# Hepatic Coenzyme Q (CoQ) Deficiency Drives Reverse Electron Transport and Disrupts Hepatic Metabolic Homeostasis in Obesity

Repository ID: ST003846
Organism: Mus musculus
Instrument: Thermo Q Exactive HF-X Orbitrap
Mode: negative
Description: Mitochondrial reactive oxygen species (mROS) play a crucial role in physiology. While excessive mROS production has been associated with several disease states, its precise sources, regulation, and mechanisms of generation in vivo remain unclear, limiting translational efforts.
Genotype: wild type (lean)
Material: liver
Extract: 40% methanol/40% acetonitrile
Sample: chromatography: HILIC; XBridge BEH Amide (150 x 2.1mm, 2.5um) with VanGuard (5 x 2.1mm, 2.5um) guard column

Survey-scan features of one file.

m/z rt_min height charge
230.766 8.63 1.1e5 -
103.957 8.63 1.0e5 -
234.762 8.63 9.8e4 -
249.966 8.63 8.6e4 -
154.012 8.63 8.5e4 -
238.870 8.63 5.9e4 -
225.099 8.63 5.5e4 -
229.998 8.63 4.8e4 -
146.966 8.63 4.3e4 -
141.047 8.63 4.3e4 -
276.008 8.63 3.8e4 -
214.034 8.63 3.5e4 -
312.001 8.63 3.4e4 -
116.918 8.63 3.4e4 -
159.887 8.63 3.1e4 -
248.969 8.63 2.7e4 -
259.976 8.63 2.1e4 -
329.974 8.63 2.1e4 -
233.924 8.63 2.0e4 -
251.964 8.63 1.9e4 -
163.978 8.63 1.8e4 -
236.759 8.65 2.9e4 -
318.018 8.65 2.0e4 -
110.985 8.68 1.8e5 -
78.959 8.68 1.7e5 -
232.979 8.68 8.9e4 -
192.989 8.68 2.8e4 -
216.924 8.68 2.2e4 -
296.973 8.68 2.2e4 -
182.922 8.68 1.9e4 -
76.970 8.70 1.8e5 -
213.017 8.70 2.7e4 -
220.996 8.72 1.1e5 -
240.871 8.72 8.3e4 -
155.947 8.72 3.5e4 -
174.962 8.72 2.3e4 -
212.800 8.72 2.0e4 -
357.104 8.75 1.5e5 -
234.976 8.75 9.0e4 -
240.964 8.75 7.3e4 -
140.986 8.75 4.5e4 -
118.927 8.75 3.7e4 -
196.075 8.75 2.3e4 -
398.954 8.75 2.2e4 -
136.863 8.77 2.0e5 -
142.996 8.80 6.5e4 -
247.094 8.80 4.4e4 -
235.954 8.80 2.3e4 -
99.926 8.82 1.4e5 -
156.943 8.82 5.6e4 -
808.121 8.82 3.8e4 -
197.994 8.82 2.0e4 -
196.994 8.84 1.8e5 -
272.883 8.84 1.4e5 -
404.057 8.84 1.3e5 -
232.925 8.84 1.3e5 -
258.038 8.84 6.2e4 -
134.047 8.84 4.6e4 -
374.860 8.84 2.1e4 -
292.946 8.86 4.2e4 -
273.883 8.86 2.9e4 -
299.912 8.86 2.3e4 -
310.902 8.86 2.2e4 -
203.067 8.88 1.6e5 -
185.057 8.88 4.7e4 -
128.035 8.88 3.3e4 -
140.987 8.88 3.2e4 -
294.887 8.88 2.7e4 -
198.897 8.88 2.6e4 -
225.049 8.88 2.2e4 -
347.053 8.90 1.9e5 -
510.062 8.90 1.8e5 -
693.120 8.90 1.5e5 -
504.045 8.90 1.4e5 -
307.115 8.90 1.2e5 -
450.041 8.90 1.0e5 -
715.102 8.90 1.0e5 -
532.044 8.90 1.0e5 -
608.030 8.90 8.5e4 -
444.024 8.90 7.1e4 -
526.027 8.90 6.9e4 -
100.969 8.90 6.1e4 -
586.048 8.90 6.0e4 -
614.047 8.90 3.8e4 -
466.005 8.90 2.9e4 -
472.023 8.90 2.9e4 -
321.130 8.92 3.9e4 -
292.892 8.92 2.7e4 -
256.961 8.92 1.8e4 -
485.994 8.94 3.7e4 -
187.098 8.94 3.6e4 -
96.970 8.94 2.9e4 -
143.071 8.94 2.8e4 -
350.861 8.94 1.9e4 -
274.991 8.97 1.5e5 -
517.056 8.97 1.4e5 -
350.978 8.97 1.4e5 -
356.994 8.97 9.1e4 -
440.988 8.97 7.0e4 -
147.020 8.97 6.6e4 -
